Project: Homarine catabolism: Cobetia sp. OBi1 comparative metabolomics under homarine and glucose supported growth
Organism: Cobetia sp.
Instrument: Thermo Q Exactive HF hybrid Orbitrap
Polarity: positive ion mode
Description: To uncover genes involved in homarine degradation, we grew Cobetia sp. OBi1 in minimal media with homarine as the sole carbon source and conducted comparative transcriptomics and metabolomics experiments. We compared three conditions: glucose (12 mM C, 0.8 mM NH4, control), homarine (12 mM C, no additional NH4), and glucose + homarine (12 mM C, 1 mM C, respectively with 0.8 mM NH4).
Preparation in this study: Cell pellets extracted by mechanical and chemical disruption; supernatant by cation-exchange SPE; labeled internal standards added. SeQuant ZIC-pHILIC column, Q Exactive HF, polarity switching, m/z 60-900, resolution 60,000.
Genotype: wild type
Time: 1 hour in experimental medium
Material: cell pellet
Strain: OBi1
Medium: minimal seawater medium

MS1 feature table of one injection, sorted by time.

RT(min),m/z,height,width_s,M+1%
13.78,187.000,4.4e4,30,-
13.78,257.933,4.1e4,5,-
13.78,140.995,1.5e4,28,-
13.78,286.249,9.1e3,93,-
13.78,82.066,8.5e3,28,-
13.78,220.133,8.5e3,27,-
13.78,140.143,8.0e3,24,-
13.79,215.081,6.5e4,4,-
13.79,204.027,1.3e4,29,-
13.79,108.057,7.6e3,7,-
13.83,210.058,1.4e4,33,-
13.83,217.107,8.1e3,10,-
13.84,158.154,5.5e4,226,-
13.84,199.181,2.3e4,226,-
13.84,397.974,1.5e4,36,-
13.84,245.025,1.3e4,31,-
13.84,221.008,1.3e4,26,-
13.84,216.095,1.1e4,172,-
13.84,218.975,9.4e3,31,-
13.86,177.045,2.7e4,8,-
13.86,292.039,2.3e4,5,-
13.86,60.067,1.8e4,5,-
13.86,637.024,1.6e4,8,-
13.86,153.957,1.6e4,20,-
13.86,160.019,1.2e4,6,-
13.86,536.166,8.6e3,40,-
13.88,235.951,2.0e4,17,-
13.88,880.487,1.4e4,11,-
13.88,227.023,1.3e4,16,-
13.88,294.976,8.8e3,13,-
13.88,824.488,8.8e3,6,-
13.88,168.123,7.6e3,6,-
13.89,765.495,5.9e4,11,78
13.89,116.001,5.2e4,11,-
13.89,690.972,2.9e4,7,-
13.89,317.991,2.8e4,16,-
13.89,646.030,1.9e4,13,-
13.89,61.061,1.5e4,18,-
13.89,262.034,1.5e4,21,-
13.89,252.014,1.5e4,13,-
13.89,347.985,1.4e4,11,-
13.89,393.956,1.4e4,15,-
13.89,276.053,1.4e4,12,-
13.89,288.290,1.1e4,72,-
13.89,88.087,8.8e3,36,-
13.89,708.497,8.7e3,8,-
13.89,247.166,8.6e3,40,-
13.89,150.055,7.8e3,9,-
13.89,256.264,7.7e3,66,-
13.91,367.971,7.1e4,17,-
13.91,144.078,6.5e4,4,-
13.91,134.025,6.4e4,13,-
13.91,596.996,6.0e4,10,-
13.91,712.954,5.4e4,14,-
13.91,465.926,5.2e4,14,18
13.91,301.048,4.0e4,19,-
13.91,186.054,3.8e4,19,-
13.91,276.965,3.2e4,21,-
13.91,462.979,2.7e4,11,-
13.91,580.919,2.6e4,9,-
13.91,482.002,2.5e4,11,-
13.91,129.102,2.5e4,12,-
13.91,695.914,2.3e4,12,-
13.91,416.042,1.9e4,17,-
13.91,161.059,1.7e4,13,-
13.91,112.095,1.6e4,11,-
13.91,481.904,1.6e4,14,-
13.91,254.973,1.5e4,19,-
13.91,231.994,1.5e4,10,-
13.91,134.034,1.5e4,9,-
13.91,171.077,1.4e4,5,-
13.91,765.994,1.3e4,8,-
13.91,535.507,1.2e4,14,-
13.91,252.022,1.2e4,13,-
13.91,670.981,9.4e3,18,-
13.91,116.144,9.2e3,36,-
13.91,207.124,8.8e3,9,-
13.91,202.180,8.8e3,87,-
13.91,104.037,8.2e3,49,-
13.91,108.058,8.0e3,8,-
13.91,810.907,7.8e3,14,-
13.92,134.027,7.5e4,12,-
13.92,597.959,7.3e4,14,-
13.92,482.965,6.4e4,14,-
13.92,711.992,5.5e4,11,-
13.92,179.010,2.7e4,14,-
13.92,827.947,2.2e4,8,-
13.92,599.956,1.9e4,12,-
13.92,714.950,1.7e4,13,-
13.92,366.910,1.5e4,7,-
13.92,268.951,1.5e4,18,-
13.92,881.487,1.4e4,7,-
13.92,292.048,1.3e4,16,-
13.92,404.064,1.1e4,12,-
13.92,139.979,1.0e4,20,-
13.92,596.898,9.5e3,7,-
13.92,582.917,8.9e3,15,-
13.92,407.936,8.7e3,7,-
13.94,823.991,8.2e4,9,-
13.94,391.958,4.4e4,15,-
13.94,650.501,3.7e4,10,49
13.94,232.999,1.7e4,11,-
13.94,531.037,1.7e4,14,-
13.94,61.042,9.6e3,26,-
13.94,369.967,9.0e3,18,-
13.96,292.942,1.4e4,18,-
13.96,333.969,1.3e4,17,-
13.96,651.001,9.6e3,6,-
13.96,350.932,9.5e3,17,-
13.96,536.506,9.4e3,7,-
13.96,711.892,9.1e3,9,-
13.96,114.055,8.9e3,36,-
13.96,129.139,7.8e3,13,-
13.98,484.961,1.3e4,18,-
13.98,761.024,1.0e4,13,-
13.98,697.910,8.3e3,9,-
13.99,440.993,1.2e4,19,-
13.99,125.024,1.1e4,27,-
13.99,122.547,9.5e3,17,-
13.99,432.238,8.3e3,97,-
14.01,411.989,8.2e4,36,-
14.01,413.988,4.1e4,23,-
14.01,260.001,3.4e4,22,-
14.01,404.026,1.9e4,23,-
14.01,323.057,1.7e4,17,-
14.01,246.021,1.6e4,25,-
14.01,211.005,1.1e4,24,-
14.01,428.037,7.9e3,62,-
14.01,290.962,7.7e3,19,-
14.01,422.983,7.7e3,12,-
14.01,133.064,7.6e3,114,-
14.03,292.014,7.6e4,71,-
14.03,711.127,1.8e4,12,-
14.03,392.960,8.9e3,12,-
14.04,431.014,1.0e4,29,-
14.04,325.999,9.9e3,20,-
14.04,279.159,8.0e3,28,-
14.06,613.160,3.0e4,16,27
14.06,223.977,2.0e4,80,-
14.06,190.957,1.5e4,196,-
14.06,274.032,1.5e4,14,-
14.06,261.037,8.6e3,13,-
14.06,399.972,7.8e3,24,-
14.06,187.127,7.6e3,52,-
14.09,202.997,2.5e4,26,-
14.09,429.016,2.3e4,19,-
14.09,370.963,1.3e4,49,-
14.09,114.559,1.0e4,55,-
14.11,456.027,1.6e4,22,-
14.11,151.097,8.4e3,165,-
14.13,108.058,9.3e3,9,-
14.13,275.278,8.9e3,74,-
14.13,251.985,7.9e3,37,-
14.17,263.088,9.4e3,10,-
14.22,746.099,4.5e4,15,32
14.22,108.058,7.5e3,17,-
14.24,215.081,6.3e4,15,-
14.24,230.066,4.0e4,11,-
14.24,487.920,1.2e4,6,-
14.24,340.083,1.2e4,69,-
14.24,212.056,8.1e3,9,-
14.24,602.915,7.5e3,8,-
14.26,138.055,3.2e4,11,-
14.26,306.130,2.4e4,10,-
14.26,372.927,1.2e4,10,-
14.26,470.882,9.2e3,4,-
14.28,270.059,5.8e4,8,10
14.28,306.004,1.7e4,12,-
14.28,390.008,8.4e3,4,-
14.28,165.071,8.4e3,18,-
14.29,293.135,4.8e4,9,-
14.29,285.964,1.5e4,15,-
14.29,191.010,1.2e4,17,-
14.31,262.888,6.3e4,17,-
14.31,257.933,4.4e4,15,-
14.31,312.041,3.2e4,27,-
14.31,310.959,1.9e4,13,-
14.31,190.972,1.1e4,15,-
14.31,240.143,8.3e3,104,-
14.31,264.884,7.9e3,12,-
14.31,377.882,7.8e3,10,-
14.31,186.016,7.7e3,9,-
14.33,183.965,5.0e4,32,-
14.33,176.962,2.5e4,33,-
14.33,220.916,2.1e4,31,-
14.33,278.862,1.8e4,16,-
14.33,208.982,1.3e4,25,-
14.35,166.015,2.4e4,28,-
14.35,168.990,1.3e4,16,-
14.35,382.837,8.7e3,13,-
14.35,322.947,8.7e3,10,-
14.35,144.935,8.3e3,34,-
14.37,158.913,2.4e4,38,-
14.37,198.944,1.7e4,66,-
14.37,353.998,1.4e4,10,-
14.37,318.893,9.7e3,57,-
14.39,297.057,5.7e4,11,20
14.39,120.066,8.8e3,127,-
14.40,147.077,4.6e4,26,-
14.40,215.016,3.6e4,12,-
